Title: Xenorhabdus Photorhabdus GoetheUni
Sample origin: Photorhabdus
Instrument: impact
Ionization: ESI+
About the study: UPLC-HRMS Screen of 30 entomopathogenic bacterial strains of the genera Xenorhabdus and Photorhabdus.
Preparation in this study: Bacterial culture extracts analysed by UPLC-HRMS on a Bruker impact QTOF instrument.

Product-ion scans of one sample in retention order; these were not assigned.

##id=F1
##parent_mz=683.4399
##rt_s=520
#m/z (Th)  rel. int. (%)
101.058  7
102.066  46
103.074  16
109.073  16
116.081  7
117.089  8
124.079  25
129.090  16
131.087  30
133.085  100
138.095  7
145.104  5
146.093  22
147.101  15
151.086  8
153.100  15
158.092  7
160.108  8
168.106  11
173.116  7
175.095  9
175.115  6
177.112  44
180.105  6
190.122  8
191.128  19
197.127  10
202.120  8
209.129  5
221.139  7
224.133  7
235.156  6
259.169  13
265.164  6
425.312  7
437.195  6
$$$$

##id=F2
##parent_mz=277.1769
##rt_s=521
#m/z (Th)  rel. int. (%)
95.085  12
96.042  6
97.064  6
105.031  6
105.069  20
106.070  10
107.084  8
111.043  14
113.973  7
114.090  9
116.966  6
117.068  25
117.995  8
119.084  10
125.058  18
127.075  8
128.075  9
129.069  21
130.065  15
131.084  31
133.097  6
134.100  7
135.080  8
143.083  9
144.081  7
155.086  21
159.078  22
177.002  7
177.136  6
201.045  15
217.121  22
235.994  7
236.047  8
273.185  100
274.188  38
277.177  43
$$$$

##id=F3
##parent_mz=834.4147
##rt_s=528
#m/z (Th)  rel. int. (%)
130.064  16
133.085  28
136.074  39
159.092  85
160.094  10
177.113  13
191.081  27
301.155  49
302.159  10
303.170  52
318.181  85
319.183  11
322.155  41
331.165  100
332.169  21
345.171  10
348.191  8
349.177  8
350.151  64
351.154  15
373.165  22
415.239  43
416.241  24
485.275  9
504.260  21
507.260  8
517.245  35
518.245  14
535.255  25
536.231  23
667.327  35
668.326  13
703.321  16
704.329  8
721.337  15
834.417  32
$$$$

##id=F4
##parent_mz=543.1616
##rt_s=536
#m/z (Th)  rel. int. (%)
101.056  9
102.066  37
103.074  21
109.074  36
116.080  10
117.069  8
119.084  43
124.079  40
129.070  8
129.090  15
131.069  11
131.087  39
133.085  100
134.087  13
138.097  14
146.093  18
147.079  68
147.099  22
148.082  14
153.101  9
157.064  11
158.090  7
160.108  11
175.115  16
177.112  44
182.125  8
185.165  7
190.120  11
191.127  19
219.139  7
221.139  11
261.150  7
265.163  7
281.146  8
282.158  9
541.340  12
$$$$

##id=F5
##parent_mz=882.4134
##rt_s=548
#m/z (Th)  rel. int. (%)
130.065  8
133.085  8
136.074  55
159.092  100
160.095  12
187.086  5
191.082  13
216.104  8
301.155  31
302.157  8
318.180  63
319.183  13
322.156  26
345.171  15
350.150  51
351.170  48
352.175  9
358.176  6
373.165  20
374.169  6
379.165  85
380.169  22
397.177  12
504.260  15
505.265  6
536.230  20
565.245  25
566.249  9
583.256  20
584.256  7
667.324  27
668.330  12
751.317  9
769.330  13
770.336  7
882.417  21
$$$$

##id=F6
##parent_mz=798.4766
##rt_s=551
#m/z (Th)  rel. int. (%)
101.057  7
102.069  3
103.074  8
109.075  3
127.075  4
129.090  10
131.085  11
133.085  29
138.098  5
147.100  6
151.085  3
175.112  8
177.111  15
189.114  4
197.125  4
205.143  5
215.137  5
221.137  3
244.163  4
247.155  3
263.139  37
312.233  19
313.238  5
335.886  4
341.228  3
360.192  100
361.195  16
411.301  61
412.303  16
413.306  6
437.197  16
438.202  3
439.294  34
440.301  6
594.348  4
798.477  57
$$$$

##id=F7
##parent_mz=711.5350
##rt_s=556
#m/z (Th)  rel. int. (%)
101.058  3
102.066  4
109.074  3
124.079  3
129.089  2
131.088  4
133.085  12
138.095  2
146.116  7
147.100  2
153.101  2
177.113  6
199.181  56
200.183  6
212.103  8
227.175  100
228.179  13
229.155  20
229.179  2
230.157  2
259.201  18
276.137  3
295.239  4
340.259  66
341.262  14
342.266  2
372.285  7
425.348  11
440.249  13
441.258  3
453.343  21
454.344  8
485.367  7
566.428  7
567.432  3
711.538  45
$$$$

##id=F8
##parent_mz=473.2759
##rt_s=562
#m/z (Th)  rel. int. (%)
97.105  6
121.081  6
129.986  6
133.083  9
135.077  8
136.078  9
147.114  8
156.102  6
158.085  7
159.007  7
161.113  7
179.127  7
183.080  6
188.955  7
190.160  6
191.128  6
217.136  15
218.073  9
220.084  7
229.157  40
237.050  7
239.202  100
245.130  6
254.102  8
262.832  9
276.129  8
282.058  7
323.165  6
326.850  7
343.137  10
353.685  8
364.205  7
376.294  8
395.193  9
414.247  6
453.790  7
$$$$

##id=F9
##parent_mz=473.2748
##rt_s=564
#m/z (Th)  rel. int. (%)
103.070  8
107.962  8
112.062  8
120.965  12
131.964  9
133.083  8
136.121  9
140.067  12
141.110  10
147.080  19
152.071  11
178.041  8
180.075  9
185.080  17
193.113  8
217.132  13
226.178  8
229.060  8
229.153  68
239.201  100
241.027  8
241.206  9
255.155  11
265.965  8
289.203  9
311.267  12
312.265  8
323.163  9
324.289  8
377.303  13
391.099  9
393.794  10
411.053  9
431.213  12
450.054  9
469.336  9
$$$$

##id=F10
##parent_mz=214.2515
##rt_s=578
#m/z (Th)  rel. int. (%)
95.083  8
96.052  9
98.058  22
100.071  6
108.981  5
112.954  9
114.091  12
125.073  12
128.060  12
129.945  6
131.087  8
138.126  10
146.960  8
147.979  7
153.069  12
154.072  21
155.058  5
155.081  35
155.156  8
156.155  6
157.063  6
157.097  7
160.921  12
165.071  12
167.976  9
168.066  7
178.081  12
182.067  9
183.149  13
185.166  12
195.090  6
196.244  7
211.089  9
211.146  13
212.115  14
214.254  100
$$$$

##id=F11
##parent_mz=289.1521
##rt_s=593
#m/z (Th)  rel. int. (%)
95.084  20
97.027  25
105.068  10
109.102  9
112.985  12
115.905  10
117.069  19
118.072  9
119.082  22
121.103  12
128.107  13
129.989  9
137.069  9
154.982  12
157.083  14
159.995  11
163.106  9
169.083  11
173.110  11
176.996  16
193.123  11
196.950  9
197.091  13
200.060  22
200.143  9
220.065  11
234.220  10
237.021  9
245.203  13
252.123  23
260.998  10
261.133  10
264.203  9
273.177  9
286.311  24
287.200  100
$$$$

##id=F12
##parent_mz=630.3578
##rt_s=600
#m/z (Th)  rel. int. (%)
103.076  30
105.051  20
107.965  27
109.076  44
120.085  25
124.080  41
129.089  30
133.085  25
135.087  21
138.095  49
140.092  22
146.092  20
147.078  43
153.099  20
177.110  64
178.108  26
183.090  25
197.127  21
213.081  24
216.101  24
261.159  27
279.106  24
292.055  23
298.721  23
319.213  22
391.228  31
400.248  21
443.255  30
493.809  24
529.265  21
586.389  27
605.304  24
626.366  21
627.330  24
627.395  28
630.357  100
$$$$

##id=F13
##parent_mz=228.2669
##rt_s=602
#m/z (Th)  rel. int. (%)
95.083  98
97.969  22
100.009  27
100.082  22
100.929  43
101.949  39
108.007  25
110.046  23
113.961  17
114.090  23
114.971  34
115.056  19
115.082  19
116.969  68
117.930  24
118.945  25
119.086  25
121.099  33
124.966  19
128.937  30
128.960  25
129.966  21
130.063  19
132.039  22
132.077  18
143.958  25
145.085  19
145.927  22
151.935  29
163.961  29
167.989  26
170.112  25
181.096  20
186.092  23
186.954  32
228.268  100
$$$$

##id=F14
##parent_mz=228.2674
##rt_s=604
#m/z (Th)  rel. int. (%)
95.081  15
99.946  13
100.954  11
105.944  16
114.946  14
114.971  12
116.970  12
117.055  23
117.933  12
121.062  16
124.970  19
125.070  16
126.071  11
126.966  20
127.957  12
128.938  13
128.950  14
129.070  23
130.085  15
131.072  15
135.948  12
140.984  14
142.064  15
143.942  17
144.081  21
146.094  19
150.932  20
163.940  15
165.056  16
166.059  12
177.060  13
179.086  14
181.100  24
202.077  13
211.043  24
228.267  100
$$$$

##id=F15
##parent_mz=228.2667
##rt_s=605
#m/z (Th)  rel. int. (%)
96.087  12
96.959  11
99.972  16
100.933  15
111.089  19
113.962  38
114.089  13
114.940  17
115.938  13
116.962  23
117.055  13
119.086  24
119.973  16
125.072  12
128.937  18
129.068  16
129.938  12
132.959  12
141.971  14
144.083  16
145.928  14
146.054  17
147.111  15
153.067  23
153.101  11
154.063  14
166.985  13
181.100  40
182.968  17
190.005  19
197.138  15
203.807  14
210.186  14
225.103  13
226.219  15
228.269  100
$$$$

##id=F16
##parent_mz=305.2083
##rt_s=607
#m/z (Th)  rel. int. (%)
95.082  4
97.080  4
105.026  10
105.045  5
105.068  86
106.072  7
118.076  3
119.959  4
120.086  9
123.117  4
129.070  9
131.879  4
133.981  5
138.032  4
140.067  4
147.130  5
149.078  5
149.887  4
155.079  6
158.012  4
187.113  3
190.868  4
196.860  5
200.895  4
212.159  4
212.238  66
213.241  7
220.215  3
235.063  4
245.153  4
248.208  5
260.966  3
263.161  5
267.226  4
284.300  4
305.208  100
$$$$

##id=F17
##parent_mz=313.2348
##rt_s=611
#m/z (Th)  rel. int. (%)
95.084  5
97.028  2
97.067  2
97.100  2
103.051  3
105.032  2
105.068  8
107.084  2
109.100  4
111.042  2
115.053  4
117.068  23
119.084  2
121.068  2
125.058  3
129.069  7
130.072  2
131.085  8
132.089  2
133.098  2
141.068  5
142.080  2
143.084  11
147.080  2
155.085  5
157.065  4
159.081  14
167.087  3
168.092  3
169.099  3
175.035  2
183.116  2
217.124  2
239.238  2
245.153  6
313.234  100
$$$$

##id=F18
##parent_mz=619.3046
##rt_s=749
#m/z (Th)  rel. int. (%)
95.046  2
119.085  26
120.086  3
128.952  2
129.984  2
133.066  2
133.085  2
145.068  1
156.981  2
157.101  2
158.964  2
184.883  2
216.922  2
226.093  2
226.949  2
238.902  1
260.172  1
264.130  2
282.970  2
311.169  2
312.165  2
316.284  2
392.254  2
437.196  3
445.067  2
447.007  2
485.226  2
492.700  1
540.978  1
553.258  5
554.216  1
554.255  2
598.332  3
599.333  2
601.297  5
619.305  100
$$$$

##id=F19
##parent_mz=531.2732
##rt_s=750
#m/z (Th)  rel. int. (%)
107.083  1
111.042  2
119.084  100
120.087  10
129.054  2
133.063  15
133.084  2
134.067  2
135.079  5
141.113  9
142.113  1
217.122  1
243.104  1
263.128  8
397.201  2
531.273  3
$$$$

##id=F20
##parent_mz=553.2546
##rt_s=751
#m/z (Th)  rel. int. (%)
101.021  1
105.067  1
107.083  1
107.966  1
111.041  1
112.047  1
119.084  46
120.087  18
129.054  1
130.057  1
132.987  1
133.063  7
133.084  1
134.066  1
135.003  1
135.080  2
136.083  1
177.091  1
193.043  1
199.132  2
200.111  1
216.923  1
217.119  1
241.020  1
263.127  5
264.133  3
278.112  1
283.263  1
290.276  1
326.385  1
398.210  1
419.182  2
420.191  1
532.277  2
533.283  1
553.256  100
$$$$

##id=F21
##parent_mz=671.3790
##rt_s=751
#m/z (Th)  rel. int. (%)
98.069  7
107.967  1
112.086  23
119.084  18
120.089  2
133.065  5
133.084  2
141.112  100
142.115  8
177.111  1
226.953  2
263.126  5
267.123  5
323.184  4
324.188  1
397.202  4
411.179  2
415.178  2
459.281  1
489.247  2
527.307  2
529.261  1
531.271  16
532.278  7
545.313  2
601.323  2
602.328  2
669.325  2
$$$$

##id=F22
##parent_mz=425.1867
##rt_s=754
#m/z (Th)  rel. int. (%)
103.073  8
107.082  7
111.955  7
123.041  8
129.068  8
133.085  13
137.130  8
140.059  7
144.977  8
169.046  8
176.102  7
182.001  9
185.151  10
187.977  7
188.043  7
188.945  8
203.142  8
210.037  7
222.039  8
230.062  10
231.118  10
234.069  10
239.153  8
256.256  9
261.123  8
278.809  8
301.213  8
303.208  9
315.121  9
322.159  9
343.203  8
353.265  100
354.268  53
380.198  8
421.332  7
423.344  13
$$$$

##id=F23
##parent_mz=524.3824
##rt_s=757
#m/z (Th)  rel. int. (%)
95.084  11
109.099  5
111.116  4
123.117  8
169.194  4
221.225  5
239.237  41
240.130  22
240.241  11
241.022  11
241.125  5
313.273  47
314.276  17
327.204  13
331.286  8
357.745  11
358.247  15
358.747  5
359.244  100
359.747  35
360.243  42
360.744  24
361.243  13
361.746  8
387.206  17
403.218  5
405.212  18
406.217  8
407.210  8
423.226  5
461.238  19
463.234  5
479.252  24
480.253  6
481.246  13
524.389  5
$$$$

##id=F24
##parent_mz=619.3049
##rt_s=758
#m/z (Th)  rel. int. (%)
106.072  3
111.073  4
119.084  20
120.086  5
131.063  3
132.085  3
134.094  4
144.073  3
145.028  3
155.098  5
162.071  3
165.054  3
182.105  3
205.108  4
216.933  3
249.136  3
261.757  3
265.164  3
284.036  3
285.077  3
289.195  3
307.171  3
325.237  3
328.162  3
353.267  5
419.273  3
422.226  4
463.233  3
474.214  3
490.295  3
549.229  3
601.299  5
615.511  3
617.290  8
617.418  3
619.307  100
$$$$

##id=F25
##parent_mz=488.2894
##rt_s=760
#m/z (Th)  rel. int. (%)
103.073  100
104.076  3
115.075  3
117.054  2
135.080  2
147.100  30
148.105  4
157.083  10
158.964  10
163.060  9
181.069  3
184.890  2
191.071  3
191.127  6
197.133  2
205.109  2
207.087  15
208.087  2
221.084  17
222.086  2
223.082  5
239.095  13
241.088  2
251.114  12
253.112  2
277.218  3
291.161  3
313.286  2
336.287  2
339.168  2
353.267  15
354.271  4
381.213  7
382.211  3
484.332  4
488.290  3
$$$$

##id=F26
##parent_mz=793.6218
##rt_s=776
#m/z (Th)  rel. int. (%)
122.055  10
129.988  26
158.963  19
177.012  13
178.114  10
205.104  11
220.168  12
221.174  49
222.182  13
225.910  10
226.951  100
227.953  14
250.178  77
251.182  10
264.927  11
265.965  15
266.177  11
275.019  11
294.937  11
306.897  13
308.891  11
313.214  15
317.908  14
351.326  10
360.191  13
385.885  11
406.293  20
408.309  21
409.312  17
430.918  13
436.877  11
453.883  13
464.900  16
530.773  11
703.699  13
708.466  13
$$$$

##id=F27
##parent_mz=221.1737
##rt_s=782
#m/z (Th)  rel. int. (%)
95.085  47
96.936  100
97.067  20
97.944  22
101.952  31
103.051  22
105.065  24
107.085  40
109.063  19
113.938  23
113.955  20
114.947  28
115.951  24
116.005  14
116.059  15
119.048  13
121.099  13
125.096  15
125.953  15
130.077  14
131.082  14
131.950  14
132.956  33
133.973  18
135.966  21
137.963  18
138.970  27
140.952  23
141.933  27
148.046  20
149.129  17
155.975  20
157.983  19
159.943  45
177.954  31
200.975  15
$$$$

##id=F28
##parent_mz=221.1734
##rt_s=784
#m/z (Th)  rel. int. (%)
95.081  17
96.937  47
97.941  31
105.069  36
107.082  15
109.961  22
114.946  100
115.056  15
115.955  10
116.060  12
117.975  13
120.055  9
121.063  12
122.066  13
122.984  12
124.955  18
125.943  14
126.963  9
132.959  11
135.091  13
136.070  13
137.963  78
137.988  31
138.971  18
139.938  23
142.931  17
143.969  22
147.116  12
155.974  34
156.975  19
157.943  12
159.946  21
173.137  24
188.955  14
191.152  10
207.033  15
$$$$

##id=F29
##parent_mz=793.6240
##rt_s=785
#m/z (Th)  rel. int. (%)
107.084  4
107.965  5
109.046  5
123.061  4
158.964  11
179.125  7
204.902  4
206.155  4
218.918  6
220.167  12
221.175  100
222.178  21
226.951  27
236.924  5
239.150  6
249.168  8
250.178  72
251.174  6
264.196  4
266.172  25
267.198  4
294.166  6
294.942  6
306.875  5
332.916  5
362.296  8
364.769  4
368.344  4
385.894  5
388.852  4
408.308  24
453.863  5
495.451  5
569.409  4
708.457  6
709.454  4
$$$$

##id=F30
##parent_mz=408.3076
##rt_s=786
#m/z (Th)  rel. int. (%)
95.032  6
95.084  7
107.084  7
108.041  15
109.048  6
122.058  8
129.986  6
133.084  16
135.003  8
136.072  8
137.081  17
150.088  23
151.092  11
157.100  5
164.107  7
177.129  5
178.119  31
178.908  5
184.890  11
191.029  6
192.136  7
195.124  10
206.152  16
207.159  6
209.998  6
220.067  5
221.174  42
222.178  5
232.871  5
236.161  14
250.178  100
251.181  17
253.803  5
270.141  5
297.283  8
405.172  7
$$$$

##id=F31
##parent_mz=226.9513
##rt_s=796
#m/z (Th)  rel. int. (%)
95.088  16
96.041  14
96.087  19
96.936  100
97.942  30
99.967  19
101.961  15
109.969  18
113.939  20
114.946  60
115.953  18
116.951  20
116.970  28
119.050  17
121.063  32
124.942  18
128.962  13
130.064  32
130.958  14
132.080  14
137.962  42
138.964  26
141.935  42
143.934  13
144.082  28
145.086  17
145.931  21
146.057  13
152.949  13
155.974  18
165.055  12
165.971  21
174.971  14
177.958  16
181.096  13
181.113  16
$$$$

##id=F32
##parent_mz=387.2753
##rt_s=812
#m/z (Th)  rel. int. (%)
97.097  9
100.073  7
135.002  10
137.133  9
167.036  10
177.107  10
184.890  38
193.926  8
197.978  9
209.224  8
217.954  9
238.905  11
249.919  9
252.877  18
254.149  7
269.868  8
271.892  7
272.062  8
315.227  10
317.905  12
320.011  7
320.865  10
324.360  11
324.867  10
338.375  7
338.776  8
350.374  19
351.323  7
361.114  8
368.388  100
368.421  8
369.392  35
383.303  9
385.252  12
385.292  50
387.270  29
$$$$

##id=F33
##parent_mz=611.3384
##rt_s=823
#m/z (Th)  rel. int. (%)
107.069  7
107.084  9
109.100  8
111.043  18
112.082  7
119.084  100
123.116  9
129.055  11
133.085  15
135.079  6
142.077  7
155.106  6
164.058  8
166.091  7
176.125  6
200.949  7
224.210  7
249.161  9
251.123  9
253.179  10
257.156  7
259.165  12
264.152  7
299.066  8
329.231  47
341.303  14
415.252  17
416.260  8
429.341  8
463.308  12
464.309  9
479.340  7
515.195  12
545.216  9
579.323  6
609.348  31
$$$$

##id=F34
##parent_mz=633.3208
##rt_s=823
#m/z (Th)  rel. int. (%)
105.068  6
107.966  8
115.074  12
119.084  59
120.088  28
129.987  7
130.994  5
133.064  15
133.085  9
141.115  6
141.977  4
145.028  5
158.965  22
199.114  5
200.113  4
210.038  5
226.952  93
275.994  6
283.260  5
294.936  12
312.176  5
320.862  6
362.926  21
363.250  6
379.318  5
421.370  5
430.916  11
435.395  5
457.321  4
505.189  5
580.321  8
594.215  5
612.342  5
631.475  7
631.568  5
633.321  100
$$$$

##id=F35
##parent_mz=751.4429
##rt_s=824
#m/z (Th)  rel. int. (%)
98.068  8
99.078  10
107.965  11
109.098  9
112.084  7
119.083  9
123.943  9
133.063  7
141.112  73
158.962  8
177.111  9
197.972  7
205.104  15
226.951  27
242.923  8
243.939  8
362.926  9
388.855  7
391.316  13
392.319  8
445.231  7
544.204  8
563.501  13
578.531  12
631.667  7
652.371  17
653.366  10
695.343  8
709.380  100
710.386  60
711.381  67
711.437  7
712.387  18
712.423  7
713.391  8
749.601  7
$$$$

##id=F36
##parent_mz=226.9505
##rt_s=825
#m/z (Th)  rel. int. (%)
96.936  100
97.064  18
97.950  12
99.970  15
102.953  17
103.052  12
113.940  28
114.946  45
115.947  16
117.979  24
118.065  12
121.062  13
121.075  12
122.960  11
125.948  23
127.975  15
129.972  15
130.060  13
131.068  17
135.971  11
137.963  48
141.934  11
141.982  14
143.961  12
143.974  14
144.079  14
155.974  17
158.964  11
159.946  22
165.971  14
169.938  13
177.960  12
182.085  14
183.084  13
200.139  14
224.145  14
$$$$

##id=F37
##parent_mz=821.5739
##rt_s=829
#m/z (Th)  rel. int. (%)
98.070  4
107.965  1
111.042  4
112.086  28
113.089  2
119.084  54
120.087  5
129.054  2
133.064  4
135.080  2
141.112  100
142.115  7
146.096  3
158.963  2
226.952  5
362.923  2
413.325  3
545.381  4
547.400  2
588.428  2
589.433  1
679.461  3
680.465  2
681.474  11
682.477  5
683.478  1
722.499  15
723.501  5
724.504  2
751.523  2
763.527  1
$$$$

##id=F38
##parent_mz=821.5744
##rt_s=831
#m/z (Th)  rel. int. (%)
98.070  5
111.042  3
112.085  32
113.087  2
119.084  49
120.088  5
129.053  3
133.063  4
135.080  2
141.112  100
142.115  7
146.095  3
226.950  2
413.327  3
545.387  2
547.400  2
548.406  1
588.425  2
679.455  4
680.458  2
681.473  17
682.473  5
683.481  1
722.499  16
723.501  8
724.506  2
751.529  2
752.529  1
763.529  1
764.529  1
821.582  1
$$$$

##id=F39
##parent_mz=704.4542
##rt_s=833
#m/z (Th)  rel. int. (%)
111.043  2
119.084  42
120.088  18
121.091  2
129.054  2
135.079  2
158.964  4
226.951  17
265.963  1
362.926  5
419.181  2
430.916  2
552.981  1
563.503  2
569.376  1
683.479  4
704.458  100
$$$$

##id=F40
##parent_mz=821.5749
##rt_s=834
#m/z (Th)  rel. int. (%)
98.070  5
111.042  2
112.085  33
113.089  1
119.084  50
120.087  5
129.053  3
133.064  4
135.080  2
141.112  100
142.116  7
146.096  3
226.952  1
413.327  2
545.383  2
546.386  1
547.398  2
588.425  3
679.458  4
680.459  2
681.471  15
682.475  6
683.478  2
722.499  15
723.502  7
724.504  2
751.523  2
$$$$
